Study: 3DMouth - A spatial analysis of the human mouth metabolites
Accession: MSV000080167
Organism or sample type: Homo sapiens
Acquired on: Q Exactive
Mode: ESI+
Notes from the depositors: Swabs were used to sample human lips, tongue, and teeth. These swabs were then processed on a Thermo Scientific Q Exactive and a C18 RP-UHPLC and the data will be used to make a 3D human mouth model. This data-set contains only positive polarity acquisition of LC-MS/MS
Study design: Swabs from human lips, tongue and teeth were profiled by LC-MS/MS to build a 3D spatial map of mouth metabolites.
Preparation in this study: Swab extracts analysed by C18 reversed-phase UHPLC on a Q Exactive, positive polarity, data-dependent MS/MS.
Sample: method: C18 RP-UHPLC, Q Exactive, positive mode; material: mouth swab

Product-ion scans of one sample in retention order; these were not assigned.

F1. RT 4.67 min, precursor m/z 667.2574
83.051 6
89.060 15
103.076 32
111.044 21
129.056 6
133.086 9
147.102 12
155.070 109
173.081 48
199.099 5
200.240 9
217.107 58
219.076 49
225.043 39
237.091 5
245.102 13
261.133 12
263.107 5
281.118 6
345.152 11
389.180 18
405.170 8
431.142 9
433.206 19
435.183 5
475.214 6
477.243 5
493.214 23
494.229 5
501.182 8
519.193 17
520.206 6
623.265 7
667.258 999

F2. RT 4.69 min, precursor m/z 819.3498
83.050 15
103.076 6
111.044 41
127.077 11
129.056 13
149.073 14
155.070 206
156.076 13
173.081 75
193.100 15
199.098 9
217.107 59
219.077 34
259.111 11
261.138 11
389.182 21
433.214 17
775.374 13
776.376 11
819.351 999

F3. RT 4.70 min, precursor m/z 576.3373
83.086 69
87.045 19
89.060 47
103.076 98
111.044 14
123.092 148
124.096 13
133.086 25
147.102 27
149.071 172
150.075 15
155.070 32
167.081 999
168.085 88
173.081 17
193.097 15
217.107 15
219.076 14
249.160 26
315.145 60
316.147 13
341.124 14
359.135 476
360.138 112
361.140 12
441.213 201
442.216 56
523.292 43
524.297 18
541.301 12

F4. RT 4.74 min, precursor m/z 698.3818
83.050 67
89.060 216
101.060 66
103.076 36
111.044 314
115.076 48
127.075 41
129.055 160
133.086 120
137.060 60
143.070 45
147.065 37
155.070 999
156.074 98
161.081 60
173.081 647
174.084 69
187.096 173
199.097 49
201.112 38
217.107 327
218.110 36
227.127 84
249.133 39
261.133 153
305.159 39
345.154 43
373.185 78
389.180 51
403.197 51
417.211 65
433.207 180
434.211 39
461.237 79
505.265 37
681.371 71

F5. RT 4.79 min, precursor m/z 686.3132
83.050 53
89.060 43
107.071 48
111.044 175
127.075 35
129.055 51
155.070 999
156.073 100
173.081 452
174.084 45
193.097 27
199.096 42
217.107 470
218.110 56
219.076 735
220.079 99
237.087 72
261.133 261
262.136 39
263.102 64
281.113 130
325.139 86
345.154 38
347.160 28
389.180 281
390.183 65
391.147 43
433.207 122
434.210 33
435.175 144
436.179 38
477.233 64
607.248 27
651.276 30
669.286 181
670.288 83

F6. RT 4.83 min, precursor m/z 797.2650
87.045 37
111.045 15
130.159 28
145.017 26
155.070 102
163.028 110
173.081 25
181.038 26
207.054 22
217.107 38
219.076 13
251.080 896
252.083 80
255.053 59
273.064 218
274.068 31
291.075 51
299.080 21
317.090 69
318.094 11
361.117 999
362.120 162
363.121 13
433.206 24
471.153 248
472.157 54
577.217 41
578.222 13

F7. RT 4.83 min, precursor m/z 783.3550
83.051 90
89.061 50
99.044 85
101.061 69
103.076 53
111.044 488
129.055 183
147.067 53
149.071 191
155.070 999
156.073 70
173.081 580
174.087 58
175.051 49
185.081 193
193.097 89
213.102 63
215.118 57
217.107 496
218.110 59
223.111 53
229.107 110
231.116 79
259.108 295
260.115 43
333.146 52
365.170 101
389.179 69
401.180 238
402.184 53
433.206 125
549.242 59
617.280 268
618.283 114
635.288 47
783.353 140

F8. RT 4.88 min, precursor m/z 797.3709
83.050 72
111.044 230
127.075 40
129.055 56
149.071 101
155.070 999
156.073 83
173.081 232
174.084 23
175.050 98
175.087 34
193.097 181
199.096 24
213.102 98
215.118 52
217.107 212
231.112 193
232.116 28
241.097 80
251.080 33
259.107 589
260.111 96
261.134 42
285.123 45
303.133 170
304.137 29
347.160 47
361.116 32
365.170 78
389.180 30
433.206 73
475.207 61
519.233 40
649.304 35
691.306 25
797.369 107

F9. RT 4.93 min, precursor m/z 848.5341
116.144 20
200.237 999
201.240 147
450.165 10

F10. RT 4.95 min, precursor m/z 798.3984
83.050 68
89.060 60
101.060 24
111.044 180
113.060 18
127.075 42
129.055 50
133.086 25
137.060 33
149.071 39
155.070 999
156.073 108
173.081 348
174.084 33
193.097 54
199.096 36
213.102 23
217.107 274
218.110 37
231.112 50
241.096 23
259.107 164
260.110 46
261.133 70
303.133 43
365.171 22
389.180 54
433.206 61
434.210 21
475.206 19
476.208 31
605.280 22
649.306 28
737.358 19
781.384 85
782.388 41

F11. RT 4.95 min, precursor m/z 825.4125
81.070 13
83.050 77
83.086 16
85.065 11
87.044 11
89.024 17
89.060 102
99.044 11
101.060 29
109.065 22
111.044 182
112.047 11
113.060 23
127.075 53
129.055 55
133.086 40
137.060 47
155.070 999
156.073 87
173.081 342
174.084 32
181.086 19
199.096 39
217.107 264
218.110 32
261.133 74
262.136 10
305.159 14
345.154 16
389.180 54
390.183 10
433.206 51
434.210 12
477.233 13
605.280 17
649.305 12

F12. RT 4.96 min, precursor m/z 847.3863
116.144 13
155.070 19
200.237 714
201.241 41
450.166 12
847.393 999

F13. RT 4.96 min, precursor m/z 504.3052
87.045 21
89.060 20
95.016 29
103.076 999
104.079 63
109.032 12
111.044 11
115.076 34
117.091 12
121.032 11
133.086 11
135.047 23
147.047 66
147.101 236
148.105 19
149.071 12
155.070 32
159.102 31
163.060 26
167.055 25
169.035 11
173.081 11
179.074 18
181.071 63
182.072 13
191.073 46
193.071 17
195.050 15
207.087 121
208.087 22
235.099 16
243.113 20
251.113 86
252.115 17
263.113 26
295.138 15

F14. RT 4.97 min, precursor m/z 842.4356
81.070 14
83.050 59
83.086 15
89.060 103
101.060 26
109.065 21
111.044 173
113.060 15
127.075 41
129.055 32
133.086 47
137.060 53
155.070 999
156.073 92
173.081 356
174.084 30
181.085 18
199.096 46
217.107 289
218.110 32
261.133 86
262.136 14
305.160 20
345.154 20
389.180 63
433.206 68
434.210 16
477.231 21
605.280 30
649.306 31
693.332 34
694.337 13
737.358 23
781.385 18
825.411 80
826.413 45

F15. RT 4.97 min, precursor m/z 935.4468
155.072 16
156.075 7
173.083 6
935.445 999

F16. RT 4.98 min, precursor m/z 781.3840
83.050 69
83.086 15
89.024 12
89.060 75
99.044 13
101.060 28
109.065 17
111.044 167
112.048 10
113.060 20
127.075 46
129.055 50
133.086 29
137.060 41
155.070 999
156.073 87
173.081 347
174.084 31
181.086 15
199.096 40
217.107 279
218.110 31
261.133 62
305.159 11
345.154 19
389.180 54
433.206 50
434.210 12
605.280 19
649.307 16
693.333 12
781.383 22

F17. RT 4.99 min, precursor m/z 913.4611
81.070 18
83.050 75
83.086 16
85.065 11
87.045 15
89.024 18
89.060 137
101.060 28
109.065 29
111.044 181
113.060 23
127.075 45
129.055 40
133.086 65
137.060 60
155.070 999
156.073 80
173.081 338
174.084 28
181.086 27
199.096 47
217.107 263
218.110 31
243.122 14
261.133 90
262.136 11
305.159 21
345.154 17
389.180 58
390.183 12
433.207 61
434.209 14
477.233 21
605.281 15
649.306 17
693.334 13

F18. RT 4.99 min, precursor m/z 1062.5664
81.070 26
83.050 66
83.086 14
87.045 28
89.024 17
89.060 202
101.060 28
109.065 43
111.044 174
113.060 21
127.075 47
129.055 44
133.086 95
137.060 83
153.091 15
155.070 999
156.073 84
173.081 355
174.084 29
177.112 19
181.086 51
199.096 69
217.107 271
218.110 29
243.122 21
261.133 119
262.137 15
305.159 28
345.154 19
389.180 56
433.206 63
434.210 15
477.232 32
605.280 19
649.306 23
693.332 24

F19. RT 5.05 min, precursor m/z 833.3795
83.050 92
89.060 19
101.060 60
111.044 418
112.048 30
113.060 15
123.080 39
127.075 43
129.055 175
147.065 42
147.080 31
149.096 18
155.070 999
156.073 97
173.081 421
174.084 34
175.075 50
185.081 36
199.097 36
217.107 344
218.110 39
221.081 19
229.107 133
247.096 21
261.133 29
265.107 18
309.132 15
327.143 15
345.153 20
371.170 20
389.180 72
401.181 16
433.206 100
434.209 23
649.307 25
833.377 265

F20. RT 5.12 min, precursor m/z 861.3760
83.050 56
89.060 45
107.071 71
111.044 243
129.055 48
149.071 367
155.070 999
156.073 87
167.081 44
173.081 253
175.050 45
175.086 81
193.097 312
213.102 45
215.118 38
217.107 307
218.110 34
219.076 429
220.079 52
231.112 73
241.097 94
255.134 40
259.107 305
260.110 46
261.133 58
281.113 54
303.133 86
321.144 48
323.114 39
347.160 55
365.170 260
366.173 63
433.206 116
435.174 36
581.269 53
861.375 64

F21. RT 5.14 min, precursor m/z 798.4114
81.071 18
83.050 65
89.060 43
101.060 28
103.076 31
109.066 20
111.046 155
113.061 22
127.075 42
129.055 49
137.060 57
155.070 999
156.074 109
173.081 332
174.084 32
181.089 16
199.100 37
217.107 300
218.111 36
243.126 16
261.133 119
262.141 19
389.180 74
390.189 16
433.207 166
434.210 44
459.232 16
477.232 49
605.279 39
649.303 85
650.302 24
675.335 21
693.331 130
694.336 58
737.370 17
781.380 25

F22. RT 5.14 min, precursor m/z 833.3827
83.050 60
89.061 37
101.061 34
103.077 50
111.046 252
127.077 42
129.055 80
149.071 156
155.070 999
156.076 54
167.084 20
173.081 329
174.086 22
175.090 64
193.097 218
199.099 37
213.104 22
217.107 301
218.113 22
219.076 303
220.082 20
229.111 60
241.101 42
259.112 141
261.133 79
303.139 62
321.144 64
323.117 19
365.171 118
389.188 107
433.207 65
435.182 40
537.244 26
817.348 190
818.351 75
833.378 79

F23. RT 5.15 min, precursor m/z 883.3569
83.050 30
83.086 9
89.060 13
101.060 11
111.044 81
127.076 21
129.055 25
149.071 15
155.070 464
156.074 9
173.081 166
175.050 11
199.097 15
201.066 10
217.107 170
219.076 176
237.087 17
261.133 40
263.102 16
281.112 24
325.139 16
345.155 12
389.181 46
433.206 67
435.174 17
543.243 9
561.255 16
605.278 16
647.242 10
649.308 13
709.316 29
710.320 13
717.284 17
735.289 25
736.295 10
883.357 999

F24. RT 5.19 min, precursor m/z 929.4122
83.050 65
83.086 15
89.060 33
101.060 22
107.071 37
111.044 191
113.060 21
127.075 40
129.055 43
137.060 15
155.070 999
156.073 85
173.081 283
174.084 22
175.050 25
199.096 37
201.065 29
217.107 388
218.110 40
219.076 422
220.079 52
237.087 17
261.133 84
263.102 42
281.113 57
325.139 42
389.180 56
433.206 160
434.210 41
435.174 42
477.232 19
605.280 18
649.305 63
650.310 24
651.273 16
929.412 23

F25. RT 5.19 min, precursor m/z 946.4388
83.050 52
89.060 31
101.060 23
107.071 42
111.044 174
113.060 17
127.075 38
129.055 41
155.070 999
156.073 88
173.081 300
174.084 24
175.050 21
199.096 37
201.066 23
217.107 375
218.110 43
219.076 449
220.079 55
237.087 17
261.133 82
263.102 42
281.113 59
325.139 40
389.180 57
391.148 19
433.206 162
434.210 40
435.174 45
477.232 17
607.248 18
649.306 72
650.308 25
651.274 15
929.411 40
930.415 27

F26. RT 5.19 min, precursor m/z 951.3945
111.045 8
155.070 21
173.083 9
217.110 8
219.079 10
907.403 20
908.399 13
951.393 999

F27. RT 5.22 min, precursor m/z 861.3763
83.050 59
89.060 48
107.071 74
111.044 245
129.055 49
149.071 414
155.070 999
156.074 83
173.081 314
175.050 79
175.087 100
193.097 312
199.096 47
213.102 98
215.118 48
217.107 423
218.110 48
219.076 462
220.079 62
231.113 78
241.097 65
255.134 58
259.107 397
260.111 61
261.133 90
281.113 64
303.134 67
323.114 112
365.170 297
366.173 59
367.139 47
389.180 42
433.206 195
435.174 43
581.269 62
861.374 59

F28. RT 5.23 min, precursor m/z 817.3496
83.050 57
89.061 45
107.072 35
111.046 176
127.077 37
129.055 47
149.071 282
155.070 999
156.074 90
173.081 300
175.051 49
175.087 105
193.100 342
194.104 33
213.102 52
215.118 38
217.107 322
218.114 37
219.076 532
220.080 64
231.116 35
241.097 36
259.107 208
261.133 110
281.114 32
303.134 85
321.144 88
323.114 75
365.170 134
366.175 32
367.140 46
389.180 125
433.206 48
435.174 46
537.243 43
817.347 64

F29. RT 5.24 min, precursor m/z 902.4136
83.050 56
89.061 32
101.061 15
107.072 15
111.044 192
127.077 33
129.055 48
149.073 21
155.070 999
156.076 95
173.081 363
174.087 27
175.053 27
193.100 35
199.099 32
217.107 372
218.114 40
219.076 411
220.080 49
237.089 25
259.111 37
261.133 109
263.103 55
281.118 69
325.139 48
345.158 25
365.176 25
389.181 123
390.189 27
433.207 137
434.216 25
435.186 55
605.279 80
606.295 22
885.389 81
886.393 51

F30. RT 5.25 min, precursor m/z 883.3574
83.051 17
89.061 13
111.044 37
113.060 5
129.056 6
149.073 19
155.070 238
173.081 72
193.099 11
199.099 5
217.110 90
219.076 78
245.105 6
261.134 20
263.105 6
281.117 11
389.179 30
433.206 37
435.184 14
475.211 6
543.247 5
558.223 10
558.725 6
561.260 12
605.292 5
647.243 6
649.318 6
709.331 16
717.299 6
735.292 27
883.357 999

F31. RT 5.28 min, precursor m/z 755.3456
83.050 12
89.060 20
101.061 8
103.076 15
111.046 25
127.077 10
129.056 9
133.088 9
149.071 14
155.070 156
156.076 12
173.081 50
193.100 10
217.110 56
218.114 10
219.076 15
259.111 7
261.133 19
389.187 10
433.207 22
755.345 999

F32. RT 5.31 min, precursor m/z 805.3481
83.050 44
89.060 171
103.077 110
107.071 282
111.046 353
129.056 121
149.073 241
155.070 999
156.076 76
173.081 473
174.151 75
175.050 190
187.098 51
189.105 117
193.064 124
193.100 204
199.098 45
200.240 72
217.107 869
219.076 959
220.083 124
233.096 649
233.131 44
234.099 103
237.091 111
259.112 123
261.137 120
275.151 42
277.122 100
281.118 220
339.161 239
347.167 99
365.177 123
391.158 96
449.199 102
467.212 103

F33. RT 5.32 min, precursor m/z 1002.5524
83.050 64
87.046 32
89.061 187
101.061 80
109.066 29
111.044 228
123.081 111
127.077 47
129.055 128
133.086 83
137.060 68
149.073 32
155.070 999
156.074 91
173.081 564
174.087 40
192.077 134
199.100 57
217.107 346
218.110 41
219.080 31
227.128 96
251.080 48
259.112 31
261.133 101
268.267 27
297.129 29
305.165 29
314.155 67
345.155 41
361.122 31
389.179 74
433.206 49
633.311 109
634.314 41
677.352 31

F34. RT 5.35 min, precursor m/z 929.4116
83.050 69
89.060 34
101.060 21
107.070 48
111.044 210
113.060 16
127.075 39
129.055 34
155.070 999
156.073 90
173.081 287
174.084 25
175.050 24
199.096 33
201.066 21
217.107 360
218.110 44
219.076 463
220.079 59
237.087 17
261.133 79
263.102 46
281.113 64
285.087 17
325.139 65
347.160 20
389.180 59
391.147 16
433.206 156
434.209 39
435.174 49
477.233 16
605.280 15
649.306 58
650.309 23
929.411 19

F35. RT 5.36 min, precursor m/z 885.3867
83.050 63
89.060 25
101.060 28
107.071 24
111.044 190
113.060 20
127.075 43
129.055 41
155.070 999
156.073 83
173.081 340
174.084 32
175.050 23
199.096 35
201.066 18
217.107 340
218.110 37
219.076 455
220.079 58
237.087 34
261.133 95
263.102 49
281.113 58
325.139 63
345.154 22
347.159 22
389.180 112
390.183 24
391.147 20
433.207 102
434.209 22
435.174 54
477.232 17
605.280 47
606.284 18
885.383 29

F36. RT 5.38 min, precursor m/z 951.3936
155.070 12
217.110 5
219.080 6
473.207 6
486.191 6
689.312 5
777.367 5
907.406 21
908.400 11
951.393 999

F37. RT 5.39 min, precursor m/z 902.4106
83.050 53
89.060 24
101.060 23
107.071 28
111.044 151
127.075 34
129.055 45
155.070 999
156.073 82
173.081 351
174.084 28
175.051 19
199.096 36
217.107 374
218.110 38
219.076 482
220.079 59
237.087 38
261.133 108
263.102 51
281.113 72
325.139 76
345.154 27
347.160 25
389.180 124
390.184 27
391.148 28
433.207 142
434.210 32
435.175 73
477.233 27
605.280 71
606.283 22
649.307 27
885.386 58
886.390 37

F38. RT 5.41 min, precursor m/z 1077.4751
83.050 59
89.060 41
107.071 50
111.044 206
127.075 40
129.055 50
149.071 311
155.070 999
156.073 82
173.081 285
175.050 78
175.087 79
193.097 241
199.096 36
213.102 93
215.118 43
217.107 322
219.076 344
220.080 38
231.113 59
241.097 63
259.107 302
260.111 49
261.133 67
281.113 33
303.133 65
323.113 60
365.170 169
366.174 34
367.139 36
389.181 40
391.147 38
433.206 105
435.174 33
581.271 41
649.307 34

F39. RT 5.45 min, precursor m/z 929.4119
83.050 67
89.060 35
101.060 21
107.071 39
111.044 192
113.060 21
127.075 40
129.055 35
155.070 999
156.073 91
173.081 279
174.084 26
175.050 21
199.096 30
201.065 19
217.107 365
218.110 37
219.076 443
220.080 50
237.087 24
261.133 81
263.102 41
281.113 64
285.086 17
325.139 64
345.155 18
347.160 23
389.181 57
391.147 20
433.206 180
434.210 41
435.174 53
477.232 22
649.307 65
650.309 25
929.415 23

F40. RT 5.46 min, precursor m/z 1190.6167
81.070 21
83.050 70
83.086 14
85.065 14
87.045 16
89.024 17
89.060 118
101.060 25
109.065 33
111.044 175
111.081 11
112.048 12
113.060 23
127.075 46
129.055 46
133.086 55
137.060 69
153.091 14
155.070 999
156.073 75
173.081 336
174.084 27
181.086 38
199.096 59
217.107 249
218.110 25
243.122 15
261.133 85
262.136 12
305.159 17
345.154 17
389.180 55
433.207 53
434.210 12
477.233 21
649.306 16
